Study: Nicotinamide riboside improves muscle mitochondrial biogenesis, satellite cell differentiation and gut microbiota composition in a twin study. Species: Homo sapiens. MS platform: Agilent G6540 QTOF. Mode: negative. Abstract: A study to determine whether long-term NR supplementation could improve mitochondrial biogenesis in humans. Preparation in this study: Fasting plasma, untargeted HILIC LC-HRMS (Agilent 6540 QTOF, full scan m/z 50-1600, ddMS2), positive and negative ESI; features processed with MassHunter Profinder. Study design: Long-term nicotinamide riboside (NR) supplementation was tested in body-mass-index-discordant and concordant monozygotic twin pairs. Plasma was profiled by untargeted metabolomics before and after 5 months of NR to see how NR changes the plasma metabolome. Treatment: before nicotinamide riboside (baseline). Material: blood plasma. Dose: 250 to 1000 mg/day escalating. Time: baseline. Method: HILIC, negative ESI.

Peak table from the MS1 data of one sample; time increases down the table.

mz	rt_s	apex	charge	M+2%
703.001	676	1.1e3	-	-
787.003	676	1.0e3	-	-
841.006	676	1.0e3	-	-
266.991	676	9.4e2	-	-
877.003	676	8.8e2	-	-
938.998	676	8.8e2	-	-
933.007	676	8.6e2	-	-
246.991	676	8.5e2	-	-
701.004	676	1.3e3	-	-
634.996	676	1.3e3	-	-
622.998	676	1.2e3	-	-
813.004	676	1.1e3	-	-
831.004	676	1.0e3	-	-
688.997	676	9.7e2	-	-
789.011	676	9.5e2	-	-
937.013	676	9.4e2	-	-
625.003	676	9.2e2	-	-
272.997	676	9.1e2	-	-
236.983	676	8.9e2	-	-
354.990	677	1.2e3	-	-
336.991	677	1.2e3	-	-
322.990	677	1.2e3	-	-
352.992	677	1.1e3	-	-
795.002	677	1.1e3	-	-
248.997	677	1.0e3	-	-
925.006	677	1.0e3	-	-
929.005	677	9.0e2	-	-
372.991	678	1.3e3	-	-
735.003	678	1.2e3	-	-
538.997	678	1.2e3	-	-
478.997	678	1.1e3	-	-
380.996	678	1.1e3	-	-
773.004	678	1.0e3	-	-
422.996	678	1.3e3	-	-
405.000	678	1.3e3	-	-
446.990	678	1.2e3	-	-
366.990	678	1.2e3	-	-
563.001	678	1.1e3	-	-
727.002	678	1.1e3	-	-
696.998	678	1.1e3	-	-
476.989	678	1.0e3	-	-
797.003	678	1.0e3	-	-
283.001	678	9.5e2	-	-
284.995	678	8.9e2	-	-
802.996	678	8.8e2	-	-
430.999	679	1.2e3	-	-
320.996	679	1.2e3	-	-
698.998	679	1.2e3	-	-
767.004	679	1.1e3	-	-
847.004	679	9.8e2	-	-
957.011	679	8.4e2	-	-
392.989	679	1.3e3	-	-
531.001	679	1.1e3	-	-
398.997	679	1.1e3	-	-
291.004	679	9.6e2	-	-
875.009	679	9.0e2	-	-
288.997	680	1.3e3	-	-
733.009	680	1.0e3	-	-
821.004	680	9.5e2	-	-
731.008	680	8.6e2	-	-
993.018	680	8.4e2	-	-
965.007	680	8.2e2	-	-
324.996	681	1.3e3	-	-
413.000	681	1.1e3	-	-
955.005	681	1.0e3	-	-
835.007	681	9.9e2	-	-
783.007	681	9.8e2	1	-
851.007	681	9.1e2	-	-
644.998	681	1.3e3	-	-
544.995	681	1.3e3	-	-
336.996	681	1.3e3	-	-
611.000	681	1.3e3	-	-
510.995	681	1.2e3	-	-
671.002	681	1.2e3	-	-
675.006	681	1.0e3	-	-
683.001	681	1.0e3	-	-
819.000	681	9.2e2	-	-
779.010	681	8.7e2	-	-
518.999	682	1.3e3	-	-
771.003	682	1.2e3	-	-
608.997	682	1.2e3	-	-
704.997	682	1.2e3	-	-
256.990	682	1.1e3	-	-
827.004	682	9.8e2	-	-
986.998	682	9.2e2	-	-
859.004	682	8.7e2	-	-
284.996	682	8.7e2	-	-
745.002	682	1.1e3	-	-
312.990	682	1.1e3	-	-
290.990	682	1.1e3	-	-
367.000	682	9.2e2	-	-
616.998	683	1.3e3	-	-
1033.989	683	1.2e3	-	-
625.001	683	1.2e3	-	-
799.004	683	1.1e3	-	-
756.999	683	1.1e3	-	-
677.002	684	1.2e3	-	-
436.992	684	1.2e3	-	-
494.987	684	1.2e3	-	-
684.995	684	1.0e3	-	-
328.998	684	1.0e3	-	-
757.005	684	9.9e2	-	-
911.012	684	9.1e2	-	-
316.989	684	1.3e3	-	-
524.998	684	1.2e3	-	-
274.993	684	1.2e3	-	-
619.000	684	1.2e3	-	-
709.004	684	1.1e3	-	-
378.991	684	1.1e3	-	-
869.006	684	1.1e3	-	-
870.997	684	8.8e2	-	-
518.993	685	1.3e3	-	-
693.001	685	1.2e3	-	-
632.999	685	1.2e3	-	-
699.005	685	1.2e3	-	-
789.007	685	1.1e3	-	-
503.002	686	1.1e3	-	-
778.998	686	1.1e3	-	-
759.003	686	1.0e3	-	-
652.994	686	1.0e3	-	-
362.990	686	1.0e3	-	-
782.993	686	9.3e2	-	-
879.004	686	9.0e2	-	-
620.996	686	1.2e3	-	-
404.996	686	1.2e3	-	-
430.996	686	1.2e3	-	-
474.994	686	1.1e3	-	-
330.994	686	1.0e3	-	-
352.998	686	9.8e2	-	-
394.989	687	1.3e3	-	-
448.994	687	1.3e3	-	-
506.995	687	1.3e3	-	-
366.996	687	1.3e3	-	-
412.992	687	1.2e3	-	-
392.995	687	1.2e3	-	-
825.005	687	1.1e3	-	-
753.004	687	1.0e3	-	-
897.008	687	9.4e2	-	-
867.005	687	8.8e2	-	-
246.983	687	8.6e2	-	-
941.003	687	8.6e2	-	-
342.991	687	1.2e3	-	-
292.986	687	9.8e2	-	-
697.006	687	9.8e2	-	-
230.988	687	9.5e2	-	-
871.008	687	8.4e2	-	-
810.999	687	8.4e2	-	-
655.000	688	1.3e3	-	-
302.988	688	1.0e3	-	-
803.001	688	9.4e2	-	-
592.998	689	1.2e3	-	-
747.002	689	1.1e3	-	-
700.997	689	1.1e3	-	-
266.989	689	9.9e2	-	-
284.989	689	8.9e2	-	-
1017.010	689	8.2e2	-	-
508.995	689	1.3e3	-	-
638.997	689	1.2e3	-	-
462.994	689	1.2e3	-	-
657.003	689	1.2e3	-	-
624.995	689	1.2e3	-	-
600.996	689	1.1e3	-	-
320.999	689	1.1e3	-	-
666.996	689	9.6e2	-	-
723.006	689	9.4e2	-	-
1075.007	689	9.1e2	-	-
938.996	689	8.2e2	-	-
538.992	690	1.3e3	-	-
647.004	690	1.1e3	-	-
863.005	690	1.1e3	-	-
286.989	690	1.0e3	-	-
696.996	690	1.0e3	-	-
708.998	690	9.8e2	-	-
728.998	690	9.1e2	-	-
844.995	690	8.9e2	-	-
1039.002	690	8.6e2	-	-
995.000	690	8.4e2	-	-
915.010	690	8.4e2	-	-
412.997	690	1.2e3	-	-
741.003	690	1.1e3	-	-
873.007	690	9.7e2	-	-
290.996	691	1.2e3	-	-
392.990	691	1.2e3	-	-
807.010	691	1.1e3	-	-
785.003	691	1.1e3	-	-
402.994	692	1.2e3	-	-
676.998	692	1.1e3	-	-
837.004	692	1.1e3	-	-
671.000	692	1.1e3	-	-
364.991	692	1.0e3	-	-
895.001	692	1.0e3	-	-
619.009	692	8.7e2	-	-
761.003	692	1.0e3	-	-
794.998	692	1.0e3	-	-
611.005	692	9.9e2	-	-
805.004	692	8.2e2	-	-
426.989	693	1.3e3	-	-
280.985	693	1.2e3	-	-
581.006	693	1.2e3	-	-
460.992	693	1.1e3	-	-
246.993	693	1.1e3	-	-
871.007	693	9.7e2	-	-
883.016	693	9.0e2	-	-
817.002	693	8.7e2	-	-
846.999	693	8.5e2	-	-
731.002	693	1.2e3	-	-
839.001	693	1.0e3	-	-
861.006	693	9.3e2	-	-
767.008	693	9.2e2	-	-
262.993	694	1.2e3	-	-
771.007	694	1.0e3	-	-
801.004	694	9.7e2	-	-
362.996	695	1.2e3	-	-
380.994	695	1.1e3	-	-
627.007	695	9.6e2	-	-
955.009	695	9.2e2	-	-
879.012	695	8.5e2	-	-
563.001	695	1.3e3	-	-
725.003	695	1.1e3	-	-
931.006	695	8.5e2	-	-
404.998	696	1.2e3	-	-
302.993	696	1.2e3	-	-
809.005	696	1.1e3	-	-
474.996	696	1.0e3	-	-
310.993	696	1.0e3	-	-
795.010	696	8.7e2	1	-
767.002	697	9.5e2	-	-
278.989	697	8.8e2	-	-
384.997	698	1.3e3	-	-
360.993	698	1.3e3	-	-
512.996	698	1.1e3	-	-
230.987	698	1.1e3	-	-
737.001	698	1.1e3	-	-
364.998	698	9.8e2	-	-
877.009	698	8.9e2	-	-
1007.008	698	8.2e2	-	-
368.987	698	1.2e3	-	-
414.992	698	1.1e3	-	-
286.995	698	1.0e3	-	-
587.000	699	1.3e3	-	-
392.988	699	1.2e3	-	-
292.987	699	1.1e3	-	-
690.999	699	1.0e3	-	-
878.999	699	8.4e2	-	-
430.995	700	1.3e3	-	-
715.006	700	1.1e3	-	-
336.994	700	1.1e3	-	-
620.993	700	1.1e3	-	-
428.993	700	1.1e3	-	-
717.001	700	1.1e3	-	-
246.998	700	1.1e3	-	-
827.000	700	9.9e2	-	-
919.012	700	8.5e2	-	-
284.990	700	8.2e2	-	-
577.000	700	1.2e3	-	-
795.000	700	1.1e3	-	-
707.002	700	1.1e3	-	-
388.998	700	1.1e3	-	-
754.995	700	8.4e2	-	-
978.999	700	8.2e2	-	-
543.001	701	1.3e3	-	-
476.994	701	1.2e3	-	-
442.996	701	1.1e3	-	-
378.992	701	1.1e3	-	-
446.999	701	1.0e3	-	-
671.001	701	9.5e2	-	-
945.001	701	8.2e2	-	-
679.002	701	1.2e3	-	-
370.997	701	1.2e3	-	-
637.002	701	1.2e3	-	-
601.004	701	1.1e3	-	-
804.996	701	8.8e2	-	-
664.998	702	1.2e3	-	-
448.995	702	1.2e3	-	-
352.989	702	1.1e3	-	-
781.002	702	1.1e3	-	-
893.002	702	8.6e2	-	-
1019.004	702	8.6e2	-	-
340.994	703	1.2e3	-	-
903.010	703	9.9e2	-	-
677.008	703	1.2e3	-	-
751.008	703	1.2e3	-	-
274.991	703	1.1e3	-	-
853.005	703	1.1e3	-	-
756.994	703	9.8e2	-	-
688.998	703	9.7e2	-	-
732.998	703	9.7e2	-	-
875.005	703	9.5e2	-	-
596.999	704	1.3e3	-	-
629.001	704	1.2e3	-	-
801.000	704	1.1e3	-	-
236.978	704	1.0e3	-	-
412.990	704	9.9e2	-	-
365.004	704	9.7e2	-	-
730.999	704	9.7e2	-	-
961.011	704	9.0e2	-	-
875.010	704	8.8e2	-	-
673.000	704	1.3e3	-	-
709.001	704	1.3e3	-	-
452.994	704	1.2e3	-	-
508.995	704	1.2e3	-	-
727.006	704	1.1e3	-	-
426.995	704	1.1e3	-	-
736.996	704	1.1e3	-	-
729.003	704	1.0e3	-	-
286.986	704	9.5e2	-	-
238.996	704	9.3e2	-	-
895.003	704	8.7e2	-	-
983.009	704	8.5e2	-	-
426.990	705	1.2e3	-	-
402.996	705	1.2e3	-	-
663.006	705	1.2e3	-	-
655.001	705	1.1e3	-	-
561.003	705	1.1e3	-	-
316.989	705	1.0e3	-	-
224.997	705	9.6e2	-	-
192.991	705	8.8e2	-	-
518.999	706	1.3e3	-	-
366.988	706	1.2e3	-	-
683.001	706	1.2e3	-	-
242.989	706	1.1e3	-	-
460.995	706	9.9e2	-	-
538.999	706	1.2e3	-	-
657.001	706	1.2e3	-	-
328.996	706	1.1e3	-	-
731.013	706	1.1e3	-	-
506.991	706	1.0e3	-	-
1003.015	706	9.3e2	-	-
927.002	706	8.8e2	-	-
749.003	707	1.2e3	-	-
897.002	707	1.0e3	-	-
901.008	707	9.6e2	-	-
494.995	708	1.2e3	-	-
705.000	708	1.1e3	-	-
733.004	708	1.0e3	-	-
841.011	708	1.0e3	-	-
899.004	708	9.4e2	-	-
328.990	708	9.3e2	-	-
593.003	708	9.0e2	-	-
651.007	708	8.7e2	-	-
236.995	708	8.6e2	-	-
316.993	708	1.3e3	-	-
496.996	708	1.2e3	-	-
352.994	708	1.2e3	-	-
775.001	708	1.2e3	-	-
272.997	708	1.1e3	-	-
405.000	708	1.1e3	-	-
847.007	708	1.0e3	-	-
278.992	708	1.0e3	-	-
284.996	708	8.5e2	-	-
610.996	709	1.3e3	-	-
524.993	709	1.2e3	-	-
480.995	709	1.2e3	-	-
515.001	709	1.2e3	-	-
706.996	709	1.2e3	-	-
839.004	709	9.7e2	-	-
893.012	710	9.2e2	-	-
697.008	710	9.1e2	-	-
945.010	710	8.3e2	-	-
663.001	711	1.3e3	-	-
488.991	711	1.2e3	-	-
617.003	711	1.2e3	-	-
246.981	711	8.7e2	-	-
622.996	711	1.3e3	-	-
302.991	711	1.2e3	-	-
969.009	711	1.0e3	-	-
354.990	712	1.2e3	-	-
693.000	712	1.2e3	-	-
312.992	712	1.2e3	-	-
352.987	712	1.1e3	-	-
538.991	712	1.1e3	-	-
330.994	712	9.8e2	-	-
654.992	712	9.5e2	-	-
883.007	712	9.0e2	-	-
266.990	712	8.8e2	-	-
731.001	712	1.1e3	-	-
744.996	712	1.0e3	-	-
750.999	712	9.9e2	-	-
292.987	712	8.8e2	-	-
248.996	712	8.5e2	-	-
414.999	713	1.2e3	-	-
551.001	713	1.1e3	-	-
553.000	713	1.0e3	-	-
815.007	713	9.8e2	-	-
719.008	713	9.8e2	-	-
291.001	713	9.1e2	-	-
398.994	714	1.3e3	-	-
721.002	714	1.2e3	-	-
354.996	714	1.1e3	-	-
278.988	714	9.9e2	-	-
607.002	714	9.9e2	-	-
430.992	714	9.3e2	-	-
388.994	714	1.3e3	-	-
416.997	714	1.3e3	-	-
322.992	714	1.1e3	-	-
281.003	714	1.1e3	-	-
703.002	714	1.0e3	-	-
805.005	714	9.4e2	-	-
212.991	714	8.7e2	-	-
478.994	715	1.3e3	-	-
